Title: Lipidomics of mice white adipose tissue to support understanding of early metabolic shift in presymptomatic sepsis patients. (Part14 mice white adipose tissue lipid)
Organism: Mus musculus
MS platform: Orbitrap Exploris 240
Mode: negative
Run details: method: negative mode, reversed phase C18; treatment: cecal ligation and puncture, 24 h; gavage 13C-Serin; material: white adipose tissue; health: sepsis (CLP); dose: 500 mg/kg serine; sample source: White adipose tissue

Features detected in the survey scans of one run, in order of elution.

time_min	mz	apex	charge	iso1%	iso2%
13.35	896.637	3.3e5	1	56	-
13.36	626.547	5.1e5	1	47	-
13.36	599.528	3.8e5	1	34	34
13.36	629.547	3.5e5	1	25	-
13.36	210.950	3.0e5	-	-	-
13.36	1071.614	2.7e5	1	57	-
13.36	870.668	1.5e5	-	-	-
13.36	1235.145	1.4e5	1	85	-
13.37	680.544	7.9e5	1	53	-
13.37	863.642	5.6e5	1	57	40
13.37	1009.644	5.5e5	1	45	26
13.37	602.528	3.3e5	1	40	-
13.37	890.659	2.6e5	1	74	-
13.37	972.587	2.6e5	1	37	-
13.37	931.629	2.5e5	1	63	39
13.37	914.607	2.1e5	-	-	-
13.37	925.632	1.5e5	-	-	-
13.37	957.633	1.4e5	-	-	-
13.38	1161.219	6.6e5	1	96	98
13.38	1179.177	6.1e5	-	-	-
13.38	792.612	5.4e5	1	53	-
13.38	1003.627	3.9e5	1	57	28
13.38	958.644	2.2e5	-	-	-
13.38	1237.144	2.1e5	-	-	-
13.38	1077.631	2.1e5	-	-	-
13.38	994.568	1.8e5	1	43	-
13.38	1139.602	1.7e5	1	50	-
13.38	999.614	1.4e5	-	-	-
13.39	716.596	8.7e5	1	57	52
13.39	1016.198	8.7e5	1	42	-
13.39	935.111	7.4e5	1	80	70
13.39	1139.153	4.8e5	1	98	80
13.39	1231.204	4.6e5	1	56	39
13.39	1229.207	3.3e5	1	110	-
13.39	752.640	2.3e5	1	56	-
13.39	915.644	2.2e5	-	-	-
13.39	449.312	1.5e5	-	-	-
13.39	1152.190	1.5e5	-	-	-
13.39	779.536	1.4e5	-	-	-
13.40	1120.207	5.9e5	1	50	-
13.40	846.562	5.4e5	1	38	-
13.40	743.615	4.4e5	1	62	-
13.40	843.660	4.1e5	-	-	-
13.40	1062.138	2.7e5	1	92	61
13.40	953.124	2.6e5	1	68	76
13.40	1222.184	2.4e5	1	87	-
13.40	938.609	2.1e5	2	118	-
13.40	1061.138	2.0e5	-	-	-
13.40	1090.151	1.9e5	-	-	-
13.40	914.549	1.9e5	1	82	-
13.40	820.629	1.8e5	-	-	-
13.40	769.508	1.6e5	-	-	-
13.41	1178.178	9.7e5	-	-	-
13.41	802.575	9.5e5	1	59	-
13.41	868.606	4.2e5	1	39	-
13.41	722.555	3.2e5	-	-	-
13.41	654.567	2.8e5	-	-	-
13.41	720.613	2.7e5	-	-	-
13.41	788.601	1.8e5	-	-	-
13.41	830.592	1.8e5	-	-	-
13.42	743.139	3.1e5	-	-	-
13.42	808.585	2.8e5	1	53	-
13.42	703.451	2.5e5	1	45	-
13.42	1020.221	2.5e5	-	-	-
13.42	1019.222	2.3e5	-	-	-
13.44	995.259	5.6e5	1	90	71
13.44	788.359	3.5e5	1	39	43
13.44	786.361	3.2e5	1	54	-
13.44	910.653	2.6e5	-	-	-
13.44	715.532	1.5e5	-	-	-
13.45	684.314	9.0e5	1	44	90
13.45	681.473	3.2e5	1	37	-
13.45	613.486	3.1e5	-	-	-
13.45	688.308	2.7e5	1	39	-
13.45	616.224	2.4e5	-	-	-
13.45	696.340	2.4e5	1	34	-
13.45	685.447	1.9e5	-	-	-
13.45	802.639	1.6e5	1	41	-
13.45	889.701	1.5e5	-	-	-
13.46	699.589	9.8e5	1	61	22
13.46	776.602	9.4e5	1	51	-
13.46	890.638	7.0e5	1	77	23
13.46	725.605	4.6e5	-	-	-
13.46	725.481	2.0e5	-	-	-
13.46	231.917	1.7e5	-	-	-
13.46	787.472	1.6e5	-	-	-
13.47	818.627	6.1e5	1	56	-
13.47	899.687	2.5e5	-	-	-
13.47	761.458	2.1e5	1	65	85
13.47	299.002	1.7e5	-	-	-
13.48	1002.172	9.4e5	-	-	-
13.48	1001.171	8.1e5	-	-	-
13.48	1031.191	4.4e5	-	-	-
13.48	624.557	3.4e5	1	48	-
13.48	864.577	2.7e5	-	-	-
13.48	1033.183	2.4e5	-	-	-
13.48	1102.089	2.1e5	-	-	-
13.48	1039.206	1.8e5	-	-	-
13.48	1110.117	1.7e5	1	94	87
13.48	692.544	1.6e5	-	-	-
13.48	271.921	1.6e5	-	-	-
13.48	735.509	1.5e5	-	-	-
13.49	1003.170	1.0e6	1	70	58
13.49	702.544	7.9e5	1	40	-
13.49	796.587	5.6e5	1	72	-
13.49	229.874	1.5e5	-	-	-
13.49	886.613	1.5e5	-	-	-
13.49	508.876	1.5e5	-	-	-
13.50	248.960	7.8e5	-	-	-
13.50	686.586	7.5e5	1	49	43
13.50	242.943	5.4e5	-	-	-
13.50	1101.182	3.7e5	-	-	-
13.50	1010.132	2.6e5	-	-	-
13.50	1009.130	2.4e5	-	-	-
13.50	813.582	2.2e5	-	-	-
13.50	785.617	2.1e5	-	-	-
13.50	371.901	2.1e5	-	-	-
13.50	239.903	1.9e5	-	-	-
13.50	205.988	1.8e5	-	-	-
13.50	739.496	1.7e5	-	-	-
13.50	461.116	1.7e5	-	-	-
13.51	764.602	6.0e5	1	50	-
13.51	839.661	4.6e5	-	-	-
13.51	761.480	3.2e5	-	-	-
13.51	310.931	3.1e5	-	-	-
13.51	757.505	3.0e5	1	57	-
13.51	440.889	2.4e5	-	-	-
13.51	1265.228	2.1e5	1	111	89
13.51	1090.127	1.8e5	-	-	-
13.51	226.966	1.7e5	-	-	-
13.51	496.103	1.4e5	-	-	-
13.52	760.346	1.1e6	1	44	97
13.52	634.577	1.0e6	1	48	13
13.52	712.327	9.4e5	1	38	37
13.52	710.330	8.3e5	1	50	-
13.52	608.562	6.9e5	-	-	-
13.52	780.592	6.9e5	1	52	-
13.52	779.500	5.7e5	1	47	-
13.52	738.625	5.3e5	1	57	-
13.52	689.518	4.9e5	1	55	-
13.52	492.109	4.7e5	-	-	-
13.52	494.106	4.2e5	-	-	-
13.52	639.501	4.2e5	1	35	-
13.52	840.660	4.2e5	-	-	-
13.52	764.340	3.9e5	1	44	-
13.52	713.607	3.9e5	1	46	-
13.52	743.455	2.9e5	-	-	-
13.52	707.488	2.6e5	1	49	-
13.52	728.596	2.6e5	-	-	-
13.52	736.571	2.5e5	-	-	-
13.52	288.936	2.4e5	-	-	-
13.52	753.484	2.4e5	-	-	-
13.52	780.403	2.2e5	-	-	-
13.52	798.592	2.0e5	-	-	-
13.52	797.418	1.8e5	-	-	-
13.52	618.221	1.7e5	-	-	-
13.52	446.905	1.6e5	-	-	-
13.52	1158.167	1.5e5	-	-	-
13.53	743.138	9.8e5	1	74	61
13.53	593.122	9.8e5	1	51	36
13.53	1019.220	9.0e5	1	94	69
13.53	759.443	8.3e5	1	43	63
13.53	770.374	8.2e5	1	40	65
13.53	769.471	7.5e5	1	48	34
13.53	249.978	7.4e5	-	-	-
13.53	325.184	6.3e5	-	-	-
13.53	720.359	5.0e5	1	63	76
13.53	833.189	4.4e5	1	65	60
13.53	693.558	4.0e5	1	53	-
13.53	752.640	3.8e5	1	46	-
13.53	733.426	3.8e5	1	39	74
13.53	239.949	3.4e5	-	-	-
13.53	806.613	3.2e5	1	67	-
13.53	685.573	2.9e5	-	-	-
13.53	711.463	2.8e5	-	-	-
13.53	794.561	2.7e5	1	70	-
13.53	297.153	2.6e5	-	-	-
13.53	225.897	2.6e5	-	-	-
13.53	941.204	2.6e5	1	65	102
13.53	742.610	2.4e5	-	-	-
13.53	668.583	2.0e5	-	-	-
13.53	768.596	1.7e5	-	-	-
13.53	755.615	1.6e5	-	-	-
13.53	209.834	1.6e5	-	-	-
13.53	257.819	1.5e5	-	-	-
13.53	521.082	1.5e5	-	-	-
13.53	297.869	1.4e5	-	-	-
13.54	221.025	5.8e5	-	-	-
13.54	421.226	5.3e5	-	-	-
13.54	502.137	5.0e5	-	-	-
13.54	491.359	4.8e5	1	36	-
13.54	864.532	4.1e5	1	46	-
13.54	215.868	3.8e5	-	-	-
13.54	207.837	3.5e5	-	-	-
13.54	712.608	3.4e5	-	-	-
13.54	205.840	3.4e5	-	-	-
13.54	221.842	3.4e5	-	-	-
13.54	858.517	3.3e5	1	45	-
13.54	743.615	3.2e5	1	76	-
13.54	261.892	3.1e5	-	-	-
13.54	786.518	3.0e5	-	-	-
13.54	504.135	2.6e5	-	-	-
13.54	684.570	2.5e5	-	-	-
13.54	217.866	2.4e5	-	-	-
13.54	729.599	2.3e5	1	50	-
13.54	932.520	2.3e5	-	-	-
13.54	229.921	2.1e5	-	-	-
13.54	702.580	1.8e5	-	-	-
13.54	308.908	1.8e5	-	-	-
13.54	844.645	1.8e5	-	-	-
13.54	255.822	1.6e5	-	-	-
13.54	845.674	1.6e5	-	-	-
13.56	726.626	7.9e5	-	-	-
13.56	758.570	7.2e5	1	38	-
13.56	794.611	6.2e5	-	-	-
13.56	814.641	5.2e5	1	51	-
13.56	716.597	5.0e5	1	56	-
13.56	786.360	3.7e5	-	-	-
13.56	762.586	3.5e5	1	57	-
13.56	694.598	3.4e5	1	61	-
13.56	724.607	3.1e5	-	-	-
13.56	949.163	3.0e5	1	86	-
13.56	926.504	2.9e5	-	-	-
13.56	884.636	1.8e5	-	-	-
13.56	263.889	1.8e5	-	-	-
13.56	626.252	1.7e5	-	-	-
13.56	741.599	1.5e5	-	-	-
13.56	265.148	1.4e5	-	-	-
13.57	1130.173	9.1e5	-	-	-
13.57	1128.174	8.9e5	-	-	-
13.57	776.600	5.5e5	-	-	-
13.57	1121.141	5.4e5	-	-	-
13.57	709.613	5.3e5	-	-	-
13.57	806.104	5.2e5	-	-	-
13.57	1138.202	4.9e5	1	76	101
13.57	1109.250	4.3e5	1	110	-
13.57	916.708	3.7e5	-	-	-
13.57	921.149	2.7e5	-	-	-
13.57	1112.247	2.3e5	-	-	-
13.57	792.598	2.3e5	-	-	-
13.57	1041.207	1.7e5	-	-	-
13.58	880.142	6.4e5	-	-	-
13.58	804.589	3.7e5	1	58	-
13.58	922.149	3.2e5	-	-	-
13.58	846.668	3.1e5	-	-	-
13.58	740.639	2.3e5	-	-	-
13.59	847.644	1.0e6	1	76	51
13.59	993.649	1.0e6	1	50	26
13.59	934.653	5.2e5	1	62	-
13.59	1002.596	4.7e5	1	73	-
13.59	1258.143	3.5e5	-	-	-
13.59	1097.201	2.8e5	-	-	-
13.59	1071.167	2.7e5	1	80	-
13.59	1071.590	2.0e5	-	-	-
13.59	983.617	1.9e5	-	-	-
13.59	1009.622	1.7e5	1	97	-
13.60	987.632	8.5e5	1	69	-
13.60	822.601	6.6e5	1	58	-
13.60	203.074	4.8e5	-	-	-
13.60	846.562	4.4e5	-	-	-
13.60	1055.619	4.3e5	1	57	-
13.60	1324.188	4.0e5	1	113	76
13.60	1061.635	4.0e5	-	-	-
13.60	942.644	3.4e5	-	-	-
13.60	1271.214	3.2e5	-	-	-
13.60	1123.606	2.4e5	-	-	-
13.60	227.493	2.4e5	-	-	-
13.60	1291.169	2.3e5	-	-	-
13.60	1270.212	2.1e5	-	-	-
13.60	731.572	1.9e5	-	-	-
13.60	971.655	1.6e5	-	-	-
13.60	1204.283	1.5e5	-	-	-
13.61	875.683	8.6e5	1	68	-
13.61	1200.286	8.1e5	1	76	76
13.61	1199.286	6.3e5	-	-	-
13.61	877.214	5.1e5	1	52	68
13.61	915.632	4.5e5	1	65	55
13.61	201.071	3.4e5	-	-	-
13.61	1301.168	2.9e5	-	-	-
13.61	1288.267	2.2e5	-	-	-
13.61	1300.171	2.2e5	-	-	-
13.61	1315.159	2.2e5	-	-	-
13.61	1181.174	1.9e5	-	-	-
13.61	898.698	1.8e5	-	-	-
13.61	1289.172	1.8e5	-	-	-
13.62	918.623	6.2e5	1	66	-
13.62	1230.209	3.3e5	1	93	66
13.62	1222.183	2.3e5	-	-	-
13.62	832.613	1.6e5	-	-	-
13.63	1254.146	9.2e5	1	83	71
13.63	899.647	8.7e5	1	59	-
13.63	906.229	5.9e5	-	-	-
13.63	1020.221	4.2e5	1	52	-
13.63	805.516	3.8e5	1	70	-
13.63	940.669	2.9e5	-	-	-
13.63	863.653	1.6e5	-	-	-
13.64	907.227	5.9e5	-	-	-
13.64	1252.148	5.1e5	1	114	-
13.64	1180.176	4.0e5	-	-	-
13.64	902.610	3.8e5	-	-	-
13.64	1019.221	3.5e5	-	-	-
13.64	861.183	3.0e5	-	-	-
13.64	795.487	3.0e5	1	76	54
13.64	967.633	2.7e5	-	-	-
13.64	863.182	1.8e5	-	-	-
13.64	639.128	1.6e5	-	-	-
13.65	754.575	7.8e5	1	42	15
13.65	1030.158	4.6e5	1	52	-
13.65	1099.192	4.0e5	1	91	-
13.65	1098.201	3.1e5	-	-	-
13.65	821.630	2.5e5	-	-	-
13.65	657.512	2.5e5	-	-	-
13.65	1102.182	2.1e5	-	-	-
13.65	694.599	1.9e5	1	64	-
13.65	1010.130	1.6e5	-	-	-
13.65	670.555	1.5e5	-	-	-
13.65	748.399	1.4e5	-	-	-
13.66	716.596	6.0e5	1	58	39
13.66	794.612	5.5e5	1	60	-
13.66	728.340	3.7e5	-	-	-
13.66	729.473	3.5e5	1	40	-
13.66	740.368	2.4e5	-	-	-
13.66	752.640	2.0e5	-	-	-
13.66	938.658	1.5e5	-	-	-
13.66	748.570	1.5e5	-	-	-
13.67	870.667	7.8e5	1	54	-
13.67	1159.237	7.5e5	1	93	108
13.67	1229.211	4.2e5	-	-	-
13.67	730.338	3.1e5	-	-	-
13.67	743.615	3.1e5	1	59	-
13.67	738.370	2.9e5	-	-	-
13.67	1227.224	2.7e5	1	115	-
13.67	748.609	2.6e5	1	46	-
13.67	492.362	1.5e5	-	-	-
13.67	738.581	1.4e5	-	-	-
13.67	816.598	1.4e5	-	-	-
13.69	887.685	1.0e6	1	67	26
13.69	870.621	5.4e5	1	62	-
13.69	221.025	5.0e5	-	-	-
13.69	912.639	4.2e5	1	50	-
13.70	1277.100	4.6e5	1	110	-
13.70	954.640	3.4e5	1	38	-
13.70	928.625	3.4e5	1	53	-
13.70	210.950	2.8e5	-	-	-
13.70	955.670	2.0e5	1	61	-
13.70	781.594	1.7e5	-	-	-
13.70	934.577	1.4e5	1	50	-
13.71	866.588	2.6e5	1	46	-
13.72	684.614	7.2e5	1	44	12
13.72	752.601	3.9e5	1	46	-
13.72	674.586	3.4e5	1	43	40
13.72	754.356	2.4e5	1	47	86
13.72	872.621	2.0e5	1	48	-
13.73	936.669	5.8e5	1	64	22
13.73	740.641	5.8e5	1	53	-
13.73	861.672	5.6e5	1	64	24
13.73	730.611	2.7e5	1	62	93
13.73	808.628	2.4e5	1	41	-
13.74	846.605	6.4e5	1	50	17
13.74	1205.060	2.0e5	1	87	98
13.74	804.372	1.6e5	1	56	95
13.74	1076.117	1.6e5	-	-	-
13.74	929.654	1.5e5	-	-	-
13.75	875.686	3.6e5	1	56	-
13.75	978.641	2.8e5	1	61	-
13.75	494.106	2.7e5	-	-	-
13.75	256.955	2.4e5	-	-	-
13.75	715.572	1.6e5	-	-	-
13.76	1019.221	1.0e6	1	79	70
13.76	780.371	3.8e5	1	47	83
13.76	943.203	3.2e5	1	79	53
13.76	942.205	3.1e5	-	-	-
13.76	903.717	3.0e5	1	67	-
13.76	215.868	2.7e5	-	-	-
13.76	239.949	2.5e5	-	-	-
13.76	968.229	2.3e5	1	90	92
13.76	894.621	2.0e5	1	64	-
13.76	225.897	1.9e5	-	-	-
13.76	861.183	1.8e5	1	86	83
13.76	616.224	1.7e5	1	36	-
13.76	790.401	1.6e5	-	-	-
13.76	229.874	1.5e5	-	-	-
13.76	255.822	1.4e5	-	-	-
13.77	219.845	4.3e5	-	-	-
13.77	941.204	3.2e5	-	-	-
13.77	205.840	3.0e5	-	-	-
13.77	207.837	2.7e5	-	-	-
13.77	722.630	2.6e5	1	44	-
13.77	521.083	2.3e5	-	-	-
13.77	502.138	2.3e5	-	-	-
13.77	781.509	1.7e5	-	-	-
13.78	672.570	6.7e5	1	58	39
13.78	1009.706	4.5e5	1	56	-
13.78	656.585	3.5e5	1	46	-
13.78	492.109	3.0e5	-	-	-
13.78	870.667	2.4e5	-	-	-
13.78	1153.199	1.9e5	1	74	70
13.78	1429.117	1.7e5	1	78	-
13.78	1191.098	1.5e5	1	83	-
13.78	1427.117	1.4e5	-	-	-
